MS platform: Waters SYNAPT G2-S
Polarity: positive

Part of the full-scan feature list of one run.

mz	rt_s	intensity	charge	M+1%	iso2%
357.210	1544	3.7e2	-	-	-
171.149	1544	6.2e2	-	-	-
177.127	1544	3.6e2	-	-	-
198.940	1544	4.5e2	-	-	-
238.163	1545	5.5e2	-	-	-
836.443	1545	4.2e2	-	-	-
267.158	1545	3.6e2	-	-	-
258.148	1545	6.0e2	-	-	-
225.147	1545	4.3e2	-	-	-
270.961	1545	5.1e2	-	-	-
171.120	1546	9.6e2	-	-	-
295.150	1546	5.3e2	-	-	-
173.080	1546	3.7e2	-	-	-
235.169	1546	7.2e2	-	-	-
268.965	1547	4.5e2	-	-	-
184.169	1548	3.5e2	-	-	-
119.087	1548	4.2e2	-	-	-
331.208	1549	8.5e2	-	-	-
286.958	1549	5.4e2	-	-	-
194.116	1549	3.6e2	-	-	-
105.072	1549	3.7e2	-	-	-
270.964	1549	4.0e2	-	-	-
194.153	1550	6.9e2	-	-	-
235.171	1551	5.3e2	-	-	-
238.164	1551	6.2e2	-	-	-
270.963	1551	4.5e2	-	-	-
286.960	1551	4.9e2	-	-	-
597.854	1552	3.5e2	-	-	-
171.150	1552	6.1e2	-	-	-
68.983	1552	3.6e2	-	-	-
218.155	1554	3.9e2	-	-	-
119.089	1554	3.7e2	-	-	-
628.378	1555	6.2e2	-	-	-
238.164	1555	7.6e2	-	-	-
225.148	1555	3.5e2	-	-	-
248.162	1555	5.4e2	-	-	-
214.916	1555	3.7e2	-	-	-
171.121	1556	1.0e3	-	-	-
101.009	1556	4.4e2	-	-	-
238.160	1556	4.2e2	-	-	-
650.390	1558	4.2e2	-	-	-
149.024	1558	6.4e2	-	-	-
292.189	1559	4.0e2	-	-	-
161.096	1560	5.3e2	-	-	-
597.855	1560	4.4e2	-	-	-
286.958	1560	3.9e2	-	-	-
575.840	1561	3.6e2	-	-	-
606.867	1561	5.9e2	-	-	-
209.190	1561	3.6e2	-	-	-
518.887	1561	6.6e2	2	101	-
233.078	1561	3.9e2	-	-	-
606.371	1562	7.5e2	-	-	-
135.117	1562	3.5e2	-	-	-
518.894	1562	4.8e2	-	-	-
584.353	1562	5.1e2	-	-	-
255.220	1562	6.3e2	-	-	-
133.086	1563	4.2e2	-	-	-
238.166	1564	6.7e2	-	-	-
235.168	1564	5.9e2	-	-	-
532.316	1564	4.7e2	-	-	-
299.025	1564	4.0e2	-	-	-
277.038	1564	3.5e2	-	-	-
518.891	1565	5.8e2	2	48	-
255.216	1565	4.2e2	-	-	-
489.314	1565	5.1e2	-	-	-
480.795	1565	3.8e2	-	-	-
584.849	1565	3.6e2	-	-	-
279.092	1565	4.0e2	-	-	-
198.940	1565	4.6e2	-	-	-
179.106	1565	3.7e2	-	-	-
270.963	1565	3.7e2	-	-	-
238.162	1566	7.6e2	-	-	-
133.088	1566	3.6e2	-	-	-
227.183	1566	3.8e2	-	-	-
545.971	1566	3.7e2	-	-	-
606.367	1566	7.3e2	-	-	-
105.073	1567	4.2e2	-	-	-
480.803	1567	4.0e2	2	64	-
169.134	1567	3.9e2	-	-	-
119.087	1567	3.8e2	-	-	-
159.083	1567	3.8e2	-	-	-
138.091	1567	3.9e2	-	-	-
177.128	1567	3.6e2	-	-	-
110.010	1567	6.7e2	-	-	-
606.361	1567	4.9e2	-	-	-
97.969	1567	3.9e2	-	-	-
489.311	1568	8.4e2	2	32	-
159.100	1568	5.2e2	-	-	-
299.023	1568	3.7e2	-	-	-
331.207	1569	3.6e2	-	-	-
343.172	1569	4.7e2	-	-	-
606.366	1569	4.7e2	-	-	-
303.180	1569	4.3e2	-	-	-
489.316	1569	4.1e2	-	-	-
422.581	1570	4.2e2	-	-	-
619.870	1572	4.2e2	-	-	-
428.255	1572	4.9e2	-	-	-
215.127	1572	4.6e2	-	-	-
650.901	1572	4.2e2	-	-	-
628.879	1574	8.5e2	-	-	-
133.086	1574	4.7e2	-	-	-
620.368	1574	4.0e2	-	-	-
606.365	1574	4.1e2	-	-	-
226.180	1574	9.9e2	-	-	-
238.165	1574	7.2e2	-	-	-
641.877	1574	5.6e2	-	-	-
208.170	1574	5.9e2	-	-	-
315.177	1574	3.8e2	-	-	-
357.210	1574	3.6e2	-	-	-
506.294	1575	5.0e2	-	-	-
211.130	1575	3.9e2	-	-	-
110.009	1575	5.0e2	-	-	-
235.169	1575	7.5e2	-	-	-
123.081	1575	6.9e2	-	-	-
226.182	1575	6.0e2	-	-	-
606.868	1575	4.5e2	-	-	-
407.905	1575	3.9e2	-	-	-
620.367	1576	3.6e2	-	-	-
422.579	1576	4.5e2	-	-	-
248.161	1576	3.5e2	-	-	-
650.391	1577	1.2e3	2	66	-
620.372	1577	4.3e2	2	55	-
199.053	1578	4.6e2	-	-	-
235.167	1578	6.0e2	-	-	-
238.174	1578	3.9e2	-	-	-
619.871	1579	6.8e2	-	-	-
620.363	1579	5.1e2	-	-	-
428.592	1579	3.8e2	-	-	-
208.171	1579	4.5e2	-	-	-
174.963	1579	4.1e2	-	-	-
194.118	1579	4.1e2	-	-	-
672.406	1579	7.6e2	-	-	-
159.084	1579	3.7e2	-	-	-
258.148	1580	6.6e2	-	-	-
161.096	1580	4.7e2	-	-	-
642.379	1580	4.5e2	-	-	-
437.255	1580	4.2e2	3	88	-
193.985	1580	3.7e2	-	-	-
619.863	1580	7.9e2	-	-	-
428.258	1580	4.4e2	-	-	-
407.900	1580	3.8e2	-	-	-
228.231	1580	3.5e2	-	-	-
629.380	1581	4.8e2	-	-	-
407.906	1581	4.0e2	-	-	-
217.107	1581	3.9e2	-	-	-
672.411	1581	6.7e2	-	-	-
159.083	1582	3.9e2	-	-	-
191.988	1582	8.0e2	-	-	-
138.092	1582	8.6e2	-	-	-
650.380	1582	4.2e2	-	-	-
238.169	1582	6.2e2	-	-	-
448.604	1582	5.9e2	-	-	-
173.080	1583	4.9e2	-	-	-
606.865	1583	6.6e2	-	-	-
506.628	1583	3.8e2	-	-	-
219.138	1583	3.6e2	-	-	-
515.288	1584	6.2e2	-	-	-
121.041	1584	3.8e2	-	-	-
315.176	1584	6.0e2	-	-	-
225.148	1584	4.0e2	-	-	-
606.370	1584	6.9e2	-	-	-
597.853	1584	5.9e2	-	-	-
619.871	1584	4.8e2	-	-	-
532.315	1584	5.3e2	-	-	-
234.142	1586	6.2e2	-	-	-
138.094	1586	3.8e2	-	-	-
279.037	1586	8.2e2	-	-	-
179.106	1586	4.2e2	-	-	-
606.363	1586	9.9e2	-	-	-
515.624	1586	5.1e2	-	-	-
174.961	1586	4.6e2	-	-	-
299.022	1587	1.0e3	-	-	-
526.641	1587	5.2e2	-	-	-
422.910	1587	5.2e2	-	-	-
218.158	1587	4.3e2	-	-	-
159.100	1587	3.7e2	-	-	-
521.300	1587	3.5e2	-	-	-
238.164	1588	8.1e2	-	-	-
89.060	1588	3.7e2	-	-	-
620.869	1588	4.4e2	-	-	-
407.904	1588	3.5e2	3	71	-
641.884	1589	4.3e2	2	94	-
101.009	1589	4.2e2	-	-	-
526.979	1589	4.0e2	-	-	-
606.866	1589	5.7e2	-	-	-
520.964	1589	5.1e2	-	-	-
536.310	1589	3.8e2	-	-	-
171.150	1589	6.3e2	-	-	-
166.159	1589	5.6e2	-	-	-
195.157	1589	1.2e3	-	-	-
279.093	1589	4.5e2	-	-	-
448.602	1589	4.3e2	-	-	-
486.278	1589	3.9e2	-	-	-
611.855	1589	3.6e2	-	-	-
443.262	1590	5.5e2	-	-	-
177.112	1590	4.7e2	-	-	-
442.935	1590	6.1e2	3	121	-
500.615	1590	3.9e2	-	-	-
515.631	1590	4.7e2	-	-	-
597.851	1590	4.4e2	-	-	-
642.374	1590	4.3e2	-	-	-
515.290	1590	4.2e2	-	-	-
422.914	1590	6.1e2	-	-	-
248.162	1591	4.1e2	-	-	-
633.365	1591	3.9e2	-	-	-
589.841	1591	3.9e2	-	-	-
428.596	1592	3.8e2	-	-	-
208.170	1592	4.7e2	-	-	-
213.167	1592	4.2e2	-	-	-
526.970	1592	3.8e2	-	-	-
651.402	1592	7.1e2	-	-	-
520.963	1592	5.8e2	-	-	-
428.586	1592	4.9e2	-	-	-
502.809	1592	4.6e2	-	-	-
219.138	1592	4.3e2	-	-	-
234.146	1592	9.0e2	-	-	-
511.324	1592	7.7e2	2	41	-
217.106	1592	5.0e2	-	-	-
110.009	1592	4.8e2	-	-	-
181.122	1592	3.7e2	-	-	-
258.146	1592	7.0e2	-	-	-
423.250	1592	6.3e2	-	-	-
598.351	1592	5.7e2	-	-	-
299.023	1593	4.2e2	-	-	-
235.170	1594	5.6e2	-	-	-
532.316	1594	3.7e2	-	-	-
619.871	1594	6.2e2	-	-	-
628.370	1594	3.9e2	-	-	-
620.362	1594	5.3e2	-	-	-
217.104	1594	4.3e2	-	-	-
159.100	1594	4.1e2	-	-	-
515.625	1594	3.7e2	-	-	-
448.602	1595	6.2e2	-	-	-
407.902	1595	5.2e2	-	-	-
437.591	1595	8.6e2	-	-	-
443.601	1595	6.5e2	-	-	-
371.223	1595	3.8e2	-	-	-
179.106	1595	3.6e2	-	-	-
238.170	1595	6.0e2	-	-	-
137.096	1595	3.5e2	-	-	-
547.329	1595	3.5e2	-	-	-
663.891	1595	8.8e2	-	-	-
633.365	1595	5.7e2	-	-	-
448.939	1595	5.8e2	-	-	-
456.931	1595	4.3e2	-	-	-
429.240	1596	3.6e2	-	-	-
511.965	1596	4.5e2	-	-	-
541.321	1596	4.2e2	-	-	-
133.086	1597	6.8e2	-	-	-
663.883	1597	8.5e2	-	-	-
694.912	1597	5.9e2	-	-	-
238.162	1597	5.4e2	-	-	-
105.072	1597	4.2e2	-	-	-
191.988	1597	7.5e2	-	-	-
532.650	1597	4.0e2	-	-	-
672.899	1597	9.0e2	-	-	-
449.272	1597	4.2e2	-	-	-
422.917	1597	8.8e2	-	-	-
664.393	1597	6.6e2	-	-	-
279.036	1597	5.9e2	-	-	-
301.019	1597	3.9e2	-	-	-
655.380	1597	3.5e2	-	-	-
443.266	1598	1.1e3	-	-	-
437.586	1598	9.5e2	3	73	-
532.316	1598	7.2e2	-	-	-
515.621	1598	4.5e2	-	-	-
423.248	1598	8.3e2	-	-	-
695.416	1598	4.1e2	-	-	-
433.932	1598	7.5e2	3	72	-
463.286	1598	4.9e2	-	-	-
454.282	1598	3.8e2	3	109	-
521.295	1598	3.6e2	-	-	-
457.940	1600	1.2e3	-	-	-
448.940	1600	5.5e2	-	-	-
535.979	1600	4.6e2	-	-	-
429.236	1600	7.7e2	-	-	-
451.934	1600	6.2e2	-	-	-
506.293	1600	5.9e2	-	-	-
211.130	1600	5.0e2	-	-	-
685.904	1600	4.5e2	-	-	-
458.276	1600	4.4e2	-	-	-
633.359	1601	3.8e2	-	-	-
428.595	1601	6.8e2	-	-	-
471.266	1601	4.8e2	-	-	-
218.154	1601	3.7e2	-	-	-
429.239	1601	7.1e2	-	-	-
523.302	1601	5.1e2	-	-	-
153.091	1601	4.4e2	-	-	-
598.357	1601	3.9e2	-	-	-
177.127	1602	4.9e2	-	-	-
428.588	1602	1.2e3	-	-	-
694.917	1602	1.0e3	-	-	-
546.988	1602	6.6e2	-	-	-
177.112	1602	5.7e2	-	-	-
532.313	1602	5.4e2	-	-	-
258.151	1602	3.7e2	-	-	-
442.937	1602	8.9e2	-	-	-
642.875	1603	6.9e2	-	-	-
452.597	1603	4.5e2	-	-	-
198.939	1603	4.3e2	-	-	-
641.872	1603	9.6e2	-	-	-
575.843	1603	4.4e2	-	-	-
556.323	1603	4.1e2	-	-	-
407.903	1603	3.9e2	-	-	-
467.936	1603	3.5e2	-	-	-
620.371	1604	8.0e2	-	-	-
497.626	1604	5.8e2	-	-	-
633.863	1604	3.9e2	2	49	-
544.645	1604	3.5e2	-	-	-
442.926	1605	4.8e2	-	-	-
105.074	1605	3.8e2	-	-	-
695.423	1605	6.6e2	-	-	-
150.113	1605	4.3e2	-	-	-
497.295	1605	4.0e2	-	-	-
327.200	1605	3.6e2	-	-	-
619.865	1605	8.1e2	1	35	-
238.172	1605	5.5e2	-	-	-
556.327	1605	4.6e2	-	-	-
685.905	1605	3.6e2	-	-	-
629.382	1605	6.7e2	-	-	-
448.607	1605	6.6e2	-	-	-
355.206	1605	3.7e2	-	-	-
541.318	1605	5.5e2	-	-	-
437.927	1605	5.1e2	-	-	-
159.100	1605	3.6e2	-	-	-
611.354	1606	6.2e2	2	48	-
520.963	1606	5.0e2	-	-	-
550.315	1606	3.8e2	-	-	-
119.086	1606	3.6e2	-	-	-
433.929	1606	7.6e2	-	-	-
663.888	1606	6.8e2	-	-	-
209.152	1606	6.4e2	-	-	-
355.199	1606	6.0e2	-	-	-
430.239	1606	4.1e2	-	-	-
105.072	1606	4.2e2	-	-	-
469.295	1606	3.8e2	-	-	-
133.102	1606	3.7e2	-	-	-
428.590	1606	8.0e2	3	54	-
423.247	1606	4.8e2	-	-	-
149.023	1606	9.1e2	-	-	-
258.149	1606	5.5e2	-	-	-
535.644	1606	5.4e2	-	-	-
515.287	1606	4.9e2	-	-	-
239.148	1606	4.8e2	-	-	-
561.667	1607	4.8e2	-	-	-
544.639	1607	4.4e2	-	-	-
173.165	1607	4.4e2	-	-	-
521.300	1607	4.1e2	-	-	-
468.959	1607	3.9e2	-	-	-
463.284	1607	5.3e2	-	-	-
159.083	1607	3.5e2	-	-	-
407.907	1607	6.3e2	-	-	-
547.329	1607	5.2e2	-	-	-
598.354	1607	4.3e2	-	-	-
530.303	1607	4.3e2	-	-	-
511.966	1607	3.8e2	-	-	-
434.266	1607	3.7e2	-	-	-
101.009	1607	3.6e2	-	-	-
218.156	1607	4.3e2	-	-	-
611.848	1607	3.9e2	-	-	-
157.084	1607	3.8e2	-	-	-
672.898	1608	6.9e2	-	-	-
448.602	1608	6.1e2	-	-	-
532.315	1608	4.9e2	-	-	-
208.170	1608	4.7e2	-	-	-
523.302	1608	4.3e2	-	-	-
619.867	1608	9.3e2	-	-	-
443.261	1608	6.7e2	-	-	-
541.651	1608	5.0e2	-	-	-
701.405	1608	4.8e2	-	-	-
633.860	1608	3.6e2	-	-	-
226.180	1608	6.9e2	-	-	-
526.641	1608	6.8e2	-	-	-
535.638	1608	4.0e2	3	102	-
651.892	1608	3.9e2	-	-	-
464.284	1608	3.8e2	-	-	-
458.608	1608	3.9e2	-	-	-
576.338	1609	7.6e2	-	-	-
673.401	1610	5.7e2	-	-	-
520.968	1610	4.5e2	-	-	-
550.322	1610	4.2e2	-	-	-
576.346	1610	3.8e2	-	-	-
225.148	1610	3.5e2	-	-	-
235.169	1610	6.1e2	-	-	-
238.163	1610	5.1e2	-	-	-
642.886	1610	3.6e2	-	-	-
694.404	1610	8.7e2	1	63	-
217.105	1610	3.9e2	-	-	-
612.348	1610	4.7e2	-	-	-
634.366	1610	3.9e2	-	-	-
428.592	1610	6.7e2	-	-	-
643.382	1610	4.4e2	-	-	-
195.158	1611	3.7e2	-	-	-
611.853	1611	6.5e2	-	-	-
650.901	1611	9.7e2	-	-	-
535.642	1611	5.0e2	-	-	-
526.977	1612	5.9e2	-	-	-
515.628	1612	5.6e2	-	-	-
226.180	1612	4.5e2	-	-	-
105.073	1612	4.4e2	-	-	-
